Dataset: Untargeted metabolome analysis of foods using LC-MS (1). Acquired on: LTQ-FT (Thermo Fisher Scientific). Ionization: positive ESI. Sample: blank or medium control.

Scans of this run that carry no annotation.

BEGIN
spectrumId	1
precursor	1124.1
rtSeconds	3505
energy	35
722.8[18.7]; 821.1[100.0]; 999.0[35.5]
END

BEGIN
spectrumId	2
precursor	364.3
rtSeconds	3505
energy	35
124.9[24.9]; 205.1[27.4]; 283.4[100.0]; 291.9[50.1]; 293.3[24.9]
295.1[65.7]; 305.3[34.1]; 308.3[31.6]; 315.2[43.4]; 322.9[23.2]
328.4[36.5]; 329.1[53.4]; 333.1[29.9]; 347.3[48.9]
END

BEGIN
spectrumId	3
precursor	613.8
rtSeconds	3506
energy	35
173.1[90.4]; 275.2[77.7]; 569.2[95.5]; 596.3[100.0]
END

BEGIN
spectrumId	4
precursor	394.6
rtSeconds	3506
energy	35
128.9[11.4]; 177.2[10.6]; 194.1[13.2]; 202.9[11.6]; 217.1[27.1]
267.3[9.5]; 271.3[19.9]; 331.0[21.3]; 332.1[12.8]; 344.9[11.0]
359.3[19.2]; 374.4[11.9]; 376.3[45.4]; 377.4[100.0]
END

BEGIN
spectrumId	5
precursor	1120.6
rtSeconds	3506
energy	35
371.0[16.1]; 730.2[17.4]; 890.0[20.3]; 938.7[100.0]; 978.3[47.3]
1086.9[74.2]
END

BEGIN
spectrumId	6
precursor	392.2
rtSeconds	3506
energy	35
148.9[84.6]; 150.1[91.7]; 166.9[64.4]; 261.4[42.2]; 278.8[50.9]
280.5[50.4]; 298.8[31.8]; 325.3[27.6]; 329.3[40.4]; 356.7[31.0]
361.8[77.2]; 374.8[100.0]; 375.9[31.0]; 382.7[33.8]
END

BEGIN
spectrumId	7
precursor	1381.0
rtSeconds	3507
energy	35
475.4[90.9]; 738.7[100.0]; 921.6[40.4]; 1347.2[76.1]
END

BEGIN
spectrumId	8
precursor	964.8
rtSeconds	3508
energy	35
692.5[67.9]; 796.6[60.4]; 947.0[100.0]
END

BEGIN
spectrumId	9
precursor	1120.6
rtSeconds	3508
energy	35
497.2[100.0]
END

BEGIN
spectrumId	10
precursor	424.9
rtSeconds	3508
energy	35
211.2[21.2]; 213.4[18.2]; 246.4[20.3]; 324.1[29.1]; 335.4[19.9]
343.1[29.4]; 365.5[24.9]; 367.4[45.6]; 375.0[29.5]; 384.0[26.9]
393.4[19.1]; 406.4[100.0]; 407.3[64.3]; 416.3[26.4]
END

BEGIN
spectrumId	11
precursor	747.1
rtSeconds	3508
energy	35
642.4[56.2]; 661.2[66.7]; 663.3[100.0]; 699.1[63.6]; 711.3[47.4]
END

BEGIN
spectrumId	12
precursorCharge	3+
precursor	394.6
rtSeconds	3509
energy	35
165.2[27.7]; 200.0[16.2]; 232.6[37.7]; 307.4[23.4]; 337.2[17.2]
341.4[100.0]; 345.1[23.3]; 348.7[27.8]; 376.4[79.7]; 377.4[44.1]
379.1[23.6]; 984.5[19.0]
END

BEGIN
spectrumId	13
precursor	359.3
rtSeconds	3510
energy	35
244.9[6.4]; 247.2[6.3]; 251.4[7.1]; 265.3[4.4]; 300.0[9.4]
309.5[5.3]; 310.2[19.5]; 313.4[5.2]; 318.0[5.1]; 323.5[4.9]
331.2[11.7]; 338.8[5.5]; 341.3[100.0]; 342.2[8.2]
END

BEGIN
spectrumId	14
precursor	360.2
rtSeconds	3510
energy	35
112.6[22.0]; 193.1[23.6]; 208.6[20.0]; 217.4[100.0]; 231.3[50.5]
251.2[44.0]; 268.8[27.0]; 271.2[57.6]; 289.4[47.1]; 295.3[46.6]
310.8[34.2]; 324.9[90.0]; 342.3[51.3]; 343.1[37.7]
END

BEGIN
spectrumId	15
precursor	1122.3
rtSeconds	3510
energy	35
877.8[7.7]; 878.6[22.4]; 890.1[6.3]; 970.0[13.8]; 990.1[100.0]
991.3[5.7]; 1122.2[46.6]
END

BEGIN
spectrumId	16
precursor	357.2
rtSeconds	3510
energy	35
146.0[6.0]; 217.1[3.9]; 252.1[3.1]; 263.1[12.0]; 281.6[3.5]
283.2[6.4]; 311.4[10.9]; 315.9[3.6]; 320.9[3.4]; 329.0[6.0]
337.2[6.2]; 339.2[100.0]; 340.0[4.0]; 357.4[4.1]
END

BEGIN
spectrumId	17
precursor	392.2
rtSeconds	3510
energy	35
133.2[18.4]; 149.0[75.0]; 149.9[100.0]; 167.0[34.9]; 168.0[36.6]
169.1[23.2]; 175.7[19.6]; 260.9[41.5]; 261.7[20.9]; 279.0[81.3]
280.0[41.5]; 343.2[41.6]; 357.0[47.5]; 373.9[38.2]
END

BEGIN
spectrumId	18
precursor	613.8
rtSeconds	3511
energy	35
216.9[24.4]; 297.8[21.1]; 324.8[32.7]; 454.9[37.1]; 466.3[60.4]
565.4[35.6]; 578.0[13.3]; 581.2[91.8]; 595.4[100.0]; 604.3[37.9]
605.1[60.9]
END

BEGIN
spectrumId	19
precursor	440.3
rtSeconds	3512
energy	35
153.1[40.1]; 213.1[56.9]; 264.1[60.6]; 318.0[69.6]; 343.4[29.2]
367.5[31.5]; 370.7[29.8]; 380.4[33.4]; 387.0[35.4]; 394.9[75.5]
398.8[56.2]; 419.2[52.1]; 422.1[100.0]; 440.0[56.9]
END

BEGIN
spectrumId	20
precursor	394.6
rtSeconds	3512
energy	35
150.2[20.2]; 251.2[12.8]; 275.4[42.4]; 291.4[28.7]; 309.6[30.1]
327.5[17.6]; 335.4[26.5]; 341.4[25.8]; 345.2[25.2]; 349.2[29.4]
358.4[21.3]; 363.2[22.5]; 376.1[100.0]; 377.2[82.4]
END

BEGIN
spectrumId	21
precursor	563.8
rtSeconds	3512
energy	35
389.2[18.9]; 452.6[38.1]; 487.8[100.0]; 505.5[28.5]
END

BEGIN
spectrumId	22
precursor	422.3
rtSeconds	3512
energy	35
148.2[51.2]; 182.9[17.4]; 185.2[74.4]; 206.5[32.5]; 249.1[18.1]
269.0[31.2]; 337.3[100.0]; 376.1[28.4]
END

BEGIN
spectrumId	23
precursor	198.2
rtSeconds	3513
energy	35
71.8[24.6]; 80.9[50.8]; 82.9[82.7]; 92.9[33.9]; 95.0[29.8]
97.0[100.0]; 109.0[26.3]; 111.0[48.2]; 114.0[28.2]; 120.9[72.2]
128.1[25.8]; 135.0[38.5]; 138.2[24.7]; 180.1[28.4]
END

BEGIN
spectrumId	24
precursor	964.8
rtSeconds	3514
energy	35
643.7[100.0]
END

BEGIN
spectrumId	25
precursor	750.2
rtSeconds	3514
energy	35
729.5[99.2]; 750.4[100.0]
END

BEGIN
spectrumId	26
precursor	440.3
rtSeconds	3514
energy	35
168.6[54.2]; 240.9[33.4]; 283.4[13.2]; 357.0[100.0]; 366.3[25.1]
405.3[48.4]
END

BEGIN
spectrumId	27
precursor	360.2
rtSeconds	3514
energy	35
126.9[11.6]; 185.9[19.5]; 207.3[10.6]; 221.2[11.8]; 233.1[22.3]
253.3[14.6]; 286.6[21.3]; 297.1[11.6]; 325.3[24.4]; 328.7[27.0]
340.4[11.0]; 341.8[39.5]; 342.5[25.1]; 343.1[100.0]
END

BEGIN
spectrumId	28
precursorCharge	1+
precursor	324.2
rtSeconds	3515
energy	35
268.2[100.0]
END

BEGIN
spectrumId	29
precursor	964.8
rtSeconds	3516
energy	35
936.0[15.7]; 942.0[100.0]
END

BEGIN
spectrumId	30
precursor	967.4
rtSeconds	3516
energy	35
447.5[19.4]; 708.9[19.2]; 926.9[61.6]; 930.4[100.0]; 949.0[65.5]
END

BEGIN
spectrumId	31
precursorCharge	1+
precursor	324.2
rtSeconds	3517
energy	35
212.1[3.8]; 268.2[100.0]
END

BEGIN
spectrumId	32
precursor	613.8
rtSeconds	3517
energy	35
264.6[28.4]; 325.1[16.6]; 354.2[30.7]; 595.1[100.0]; 596.4[56.1]
597.6[16.4]; 610.2[60.6]
END

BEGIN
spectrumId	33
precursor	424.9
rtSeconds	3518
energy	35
179.2[12.3]; 187.1[10.0]; 249.1[7.5]; 281.3[14.7]; 292.6[12.1]
297.1[7.1]; 311.2[16.1]; 328.2[13.6]; 336.4[14.3]; 384.1[6.9]
389.3[8.0]; 397.0[16.0]; 407.2[100.0]; 408.1[11.6]
END

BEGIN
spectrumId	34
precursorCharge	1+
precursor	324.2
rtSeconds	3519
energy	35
212.2[5.1]; 268.2[100.0]
END

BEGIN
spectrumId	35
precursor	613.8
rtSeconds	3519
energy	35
287.2[84.0]; 441.5[20.6]; 455.4[65.4]; 487.0[98.5]; 533.4[74.4]
567.7[100.0]; 595.4[25.9]
END

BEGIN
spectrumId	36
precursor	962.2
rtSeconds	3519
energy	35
922.7[100.0]
END

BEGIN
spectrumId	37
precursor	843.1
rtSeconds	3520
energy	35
454.5[19.8]; 698.1[60.9]; 753.0[50.1]; 795.8[96.8]; 825.6[100.0]
843.3[56.4]
END

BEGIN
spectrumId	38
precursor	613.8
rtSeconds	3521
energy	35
249.4[17.5]; 298.9[34.4]; 388.8[20.5]; 415.4[24.8]; 455.2[33.7]
516.2[85.7]; 518.4[42.5]; 575.9[22.4]; 577.8[29.3]; 595.4[78.0]
599.1[100.0]; 604.1[57.7]
END

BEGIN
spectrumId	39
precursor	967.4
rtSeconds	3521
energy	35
690.8[100.0]; 780.4[23.7]; 921.0[32.6]; 940.5[39.8]; 960.0[24.4]
END

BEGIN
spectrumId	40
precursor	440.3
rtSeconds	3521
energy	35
185.1[29.5]; 190.7[36.5]; 215.1[29.3]; 245.3[22.9]; 270.1[47.6]
279.0[58.3]; 301.1[47.2]; 367.0[58.7]; 381.3[39.4]; 394.6[41.8]
399.1[55.3]; 412.5[43.5]; 422.0[26.2]; 423.1[100.0]
END

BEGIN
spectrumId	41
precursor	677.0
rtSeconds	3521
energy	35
463.1[34.6]; 507.4[100.0]; 596.0[64.0]
END

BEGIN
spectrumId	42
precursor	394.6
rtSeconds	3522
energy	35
148.7[48.4]; 161.3[100.0]; 172.9[36.6]; 257.0[36.2]; 280.4[54.0]
319.2[34.7]; 327.0[83.9]; 345.0[66.4]; 349.3[90.3]; 351.6[83.2]
352.8[67.7]; 358.2[75.7]; 358.8[30.4]; 377.6[30.6]
END

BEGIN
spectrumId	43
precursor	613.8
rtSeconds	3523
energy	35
265.4[81.2]; 330.0[31.3]; 387.0[31.3]; 479.2[100.0]; 597.7[31.5]
604.5[74.6]
END

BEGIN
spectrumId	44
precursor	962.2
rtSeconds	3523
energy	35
401.1[100.0]; 660.2[48.6]
END

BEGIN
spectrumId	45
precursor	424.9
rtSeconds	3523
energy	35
200.1[81.5]; 215.6[24.2]; 297.2[34.0]; 317.2[30.1]; 318.4[100.0]
339.5[33.6]; 348.4[10.4]; 389.3[15.2]; 406.5[64.5]; 407.2[12.8]
END

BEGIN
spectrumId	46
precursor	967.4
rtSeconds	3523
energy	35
319.7[23.5]; 848.4[100.0]; 948.9[19.8]
END

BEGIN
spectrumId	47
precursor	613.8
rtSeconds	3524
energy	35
221.2[8.4]; 375.5[14.0]; 386.2[23.4]; 411.7[5.5]; 425.4[7.0]
455.1[22.1]; 517.0[9.3]; 526.3[12.7]; 561.0[23.1]; 568.7[20.9]
576.9[7.8]; 588.1[26.6]; 592.9[17.2]; 595.9[100.0]
END

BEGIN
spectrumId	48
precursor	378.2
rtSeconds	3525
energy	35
128.9[22.0]; 151.0[23.9]; 153.0[19.9]; 200.9[36.8]; 203.1[33.3]
240.9[88.8]; 289.2[27.9]; 291.2[22.6]; 302.7[24.2]; 311.2[24.7]
334.3[94.7]; 342.8[40.4]; 360.0[25.7]; 360.9[100.0]
END

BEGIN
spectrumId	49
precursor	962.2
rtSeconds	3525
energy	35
891.4[100.0]
END

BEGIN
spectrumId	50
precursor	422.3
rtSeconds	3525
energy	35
121.1[41.0]; 125.2[34.3]; 192.7[14.1]; 249.7[23.8]; 311.0[28.8]
312.4[81.8]; 320.5[18.5]; 337.2[34.7]; 355.7[52.2]; 387.2[100.0]
391.5[21.0]; 404.8[16.3]
END

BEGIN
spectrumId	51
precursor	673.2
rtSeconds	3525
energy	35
290.6[42.5]; 300.9[64.9]; 352.0[74.9]; 373.0[100.0]; 578.7[53.4]
655.6[37.8]
END

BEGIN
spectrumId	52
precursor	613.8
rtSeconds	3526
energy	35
351.4[33.4]; 385.1[95.9]; 586.5[100.0]
END

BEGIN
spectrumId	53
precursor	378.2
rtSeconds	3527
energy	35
109.0[13.4]; 137.0[29.1]; 138.9[15.0]; 145.0[39.3]; 185.7[17.4]
211.1[39.6]; 231.3[15.2]; 318.2[29.2]; 324.8[18.1]; 328.6[25.0]
337.2[37.5]; 342.9[65.9]; 360.2[19.0]; 361.1[100.0]
END

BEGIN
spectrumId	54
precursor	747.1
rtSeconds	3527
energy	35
574.4[21.0]; 649.3[44.3]; 703.3[100.0]
END

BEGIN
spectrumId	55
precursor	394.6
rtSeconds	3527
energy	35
118.9[9.2]; 159.1[22.9]; 183.1[10.3]; 294.2[11.7]; 300.5[13.7]
327.4[9.9]; 336.3[10.6]; 351.5[12.0]; 353.1[18.3]; 358.9[39.1]
363.4[8.6]; 371.0[9.0]; 376.3[54.4]; 377.4[100.0]
END

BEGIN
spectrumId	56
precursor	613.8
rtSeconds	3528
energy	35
228.8[45.7]; 257.2[33.4]; 410.7[23.8]; 415.2[47.6]; 477.0[37.4]
538.9[17.4]; 543.0[100.0]; 579.2[12.2]; 595.1[74.1]; 612.1[30.4]
END

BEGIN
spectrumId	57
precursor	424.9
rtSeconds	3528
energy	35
406.9[100.0]
END

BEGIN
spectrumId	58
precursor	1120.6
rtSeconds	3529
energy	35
451.4[100.0]
END

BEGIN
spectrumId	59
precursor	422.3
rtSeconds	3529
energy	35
199.3[28.9]; 207.3[36.1]; 285.0[33.9]; 304.2[46.9]; 337.3[38.6]
357.2[33.3]; 359.6[15.3]; 369.3[62.0]; 377.5[35.4]; 404.9[100.0]
END

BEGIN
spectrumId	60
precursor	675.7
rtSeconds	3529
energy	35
234.2[21.3]; 359.6[37.0]; 603.1[38.1]; 639.1[100.0]; 660.6[18.0]
675.7[79.5]
END

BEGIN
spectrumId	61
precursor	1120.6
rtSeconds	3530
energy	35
726.2[100.0]
END

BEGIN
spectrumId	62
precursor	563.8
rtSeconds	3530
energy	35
398.5[33.2]; 428.4[67.4]; 455.0[76.6]; 478.5[56.4]; 545.8[100.0]
END

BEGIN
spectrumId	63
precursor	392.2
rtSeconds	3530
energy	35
149.0[100.0]; 150.1[76.7]; 155.0[36.2]; 167.3[75.1]; 199.4[16.9]
261.2[17.5]; 278.1[12.9]; 280.1[62.6]; 300.3[24.7]; 306.1[19.6]
315.4[12.8]; 325.2[34.7]; 343.2[33.4]; 375.3[22.1]
END

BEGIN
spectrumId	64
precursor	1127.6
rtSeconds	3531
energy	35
1029.5[28.1]; 1054.0[100.0]; 1095.8[59.3]
END

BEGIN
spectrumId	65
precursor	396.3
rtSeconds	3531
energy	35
122.9[28.1]; 213.1[38.6]; 254.4[85.4]; 331.7[36.8]; 351.2[17.4]
355.2[62.8]; 360.3[30.1]; 378.5[100.0]
END

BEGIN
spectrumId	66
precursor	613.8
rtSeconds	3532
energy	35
216.5[11.9]; 309.1[50.2]; 381.3[28.6]; 390.3[30.3]; 396.7[16.5]
455.1[100.0]; 468.3[85.7]; 568.3[30.3]; 595.2[20.2]; 604.1[80.1]
END

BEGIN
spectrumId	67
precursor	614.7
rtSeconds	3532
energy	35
343.3[7.9]; 416.4[34.4]; 562.1[35.3]; 572.9[31.5]; 586.4[100.0]
597.5[47.7]; 614.8[14.0]
END

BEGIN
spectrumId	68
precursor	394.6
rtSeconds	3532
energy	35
179.3[25.4]; 207.4[16.4]; 241.3[38.0]; 275.4[15.5]; 281.2[14.4]
309.1[13.8]; 316.6[28.2]; 330.2[23.1]; 335.1[28.7]; 341.3[22.4]
344.8[13.0]; 376.9[100.0]; 377.5[73.7]; 385.4[29.4]
END

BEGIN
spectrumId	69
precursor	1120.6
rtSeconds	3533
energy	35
335.8[52.7]; 563.0[80.7]; 878.0[100.0]; 990.4[56.9]
END

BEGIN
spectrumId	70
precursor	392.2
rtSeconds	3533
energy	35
149.0[100.0]; 150.1[20.6]; 179.2[45.1]; 199.2[17.4]; 244.9[34.4]
278.3[40.2]; 279.1[68.8]; 280.2[19.2]; 338.9[36.5]; 356.2[52.1]
357.1[41.2]; 373.7[63.2]; 374.7[64.3]; 375.5[18.6]
END

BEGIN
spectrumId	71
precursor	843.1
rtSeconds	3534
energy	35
479.2[96.0]; 802.1[100.0]; 824.1[35.8]
END

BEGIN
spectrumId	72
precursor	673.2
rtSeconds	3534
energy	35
654.3[15.9]; 655.7[100.0]
END

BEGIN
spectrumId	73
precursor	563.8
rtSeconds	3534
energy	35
187.6[18.4]; 255.2[21.5]; 303.1[76.7]; 325.5[83.1]; 365.0[19.9]
415.2[47.0]; 437.5[10.8]; 514.3[56.3]; 545.5[13.7]; 546.9[100.0]
END

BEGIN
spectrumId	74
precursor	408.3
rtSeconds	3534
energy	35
270.9[69.8]; 283.0[100.0]; 337.3[20.6]; 348.4[22.4]; 359.0[82.2]
366.9[67.3]; 390.3[87.4]; 390.9[66.8]; 396.1[20.5]
END

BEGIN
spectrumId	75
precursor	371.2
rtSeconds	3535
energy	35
158.9[7.2]; 177.2[18.4]; 204.8[3.4]; 239.4[3.7]; 240.4[6.1]
259.0[3.9]; 277.1[3.1]; 279.4[3.7]; 284.1[3.2]; 309.6[16.8]
327.4[12.5]; 339.5[8.0]; 352.7[23.7]; 353.4[100.0]
END

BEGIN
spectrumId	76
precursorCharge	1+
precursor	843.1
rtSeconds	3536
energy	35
617.6[18.9]; 631.4[17.8]; 651.9[33.8]; 728.4[40.6]; 805.2[11.4]
822.3[100.0]; 825.4[73.8]
END

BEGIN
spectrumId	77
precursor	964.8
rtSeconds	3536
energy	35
322.7[7.7]; 584.2[7.8]; 934.2[100.0]
END

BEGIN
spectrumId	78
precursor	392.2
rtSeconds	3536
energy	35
150.0[57.1]; 167.0[100.0]; 167.8[42.8]; 219.2[32.8]; 237.3[33.5]
261.3[21.7]; 261.9[51.7]; 279.0[23.7]; 279.9[61.5]; 284.8[29.5]
350.4[25.2]; 356.9[76.0]; 372.2[58.7]; 374.3[35.0]
END

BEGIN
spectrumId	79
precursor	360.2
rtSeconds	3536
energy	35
153.1[19.7]; 179.0[16.0]; 214.2[23.6]; 252.6[68.0]; 271.2[49.9]
275.6[40.7]; 279.1[30.8]; 283.0[23.3]; 289.2[60.4]; 324.6[34.3]
325.2[46.9]; 329.0[25.5]; 342.1[100.0]; 342.9[48.0]
END

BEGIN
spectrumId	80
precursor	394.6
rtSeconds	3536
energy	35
168.8[40.8]; 377.3[100.0]
END

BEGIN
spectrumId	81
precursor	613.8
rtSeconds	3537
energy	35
162.2[18.4]; 381.0[84.2]; 539.5[29.7]; 567.2[100.0]; 577.3[80.2]
595.0[18.3]; 595.9[32.3]; 596.6[24.4]
END

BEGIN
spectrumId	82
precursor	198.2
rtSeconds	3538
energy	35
69.1[29.7]; 79.0[30.4]; 82.9[100.0]; 83.9[39.4]; 96.9[71.3]
107.1[45.2]; 111.1[18.0]; 121.0[76.3]; 135.0[58.5]; 140.2[16.6]
142.0[16.6]; 154.2[16.6]; 155.9[21.8]; 180.2[88.7]
END

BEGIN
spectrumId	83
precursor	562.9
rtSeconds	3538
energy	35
275.2[13.1]; 361.5[21.2]; 400.8[9.9]; 473.6[7.2]; 508.4[12.7]
533.1[22.6]; 542.1[100.0]
END

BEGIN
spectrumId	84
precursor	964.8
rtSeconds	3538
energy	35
656.0[43.8]; 733.8[100.0]
END

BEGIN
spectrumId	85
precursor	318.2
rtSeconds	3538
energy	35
93.0[8.7]; 101.0[3.6]; 111.0[6.1]; 155.3[15.0]; 192.7[12.7]
209.1[8.3]; 236.1[11.8]; 272.1[3.0]; 280.6[8.0]; 283.0[3.0]
286.8[3.3]; 300.9[100.0]
END

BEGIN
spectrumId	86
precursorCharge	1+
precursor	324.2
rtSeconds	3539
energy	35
268.1[100.0]
END

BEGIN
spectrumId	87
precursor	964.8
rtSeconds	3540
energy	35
740.0[100.0]; 867.9[72.4]; 903.2[31.9]
END

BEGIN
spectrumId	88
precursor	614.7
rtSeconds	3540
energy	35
462.6[68.2]; 478.4[16.6]; 579.7[100.0]
END

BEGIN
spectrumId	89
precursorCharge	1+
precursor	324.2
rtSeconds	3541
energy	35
268.2[100.0]
END

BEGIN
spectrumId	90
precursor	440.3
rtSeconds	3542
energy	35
131.2[52.4]; 189.1[43.8]; 337.5[10.4]; 394.1[70.2]; 404.9[55.6]
421.6[100.0]; 422.8[19.6]; 423.4[76.4]
END

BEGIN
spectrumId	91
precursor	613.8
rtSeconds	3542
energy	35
251.2[95.1]; 445.3[100.0]; 553.4[29.9]; 596.6[71.2]
END
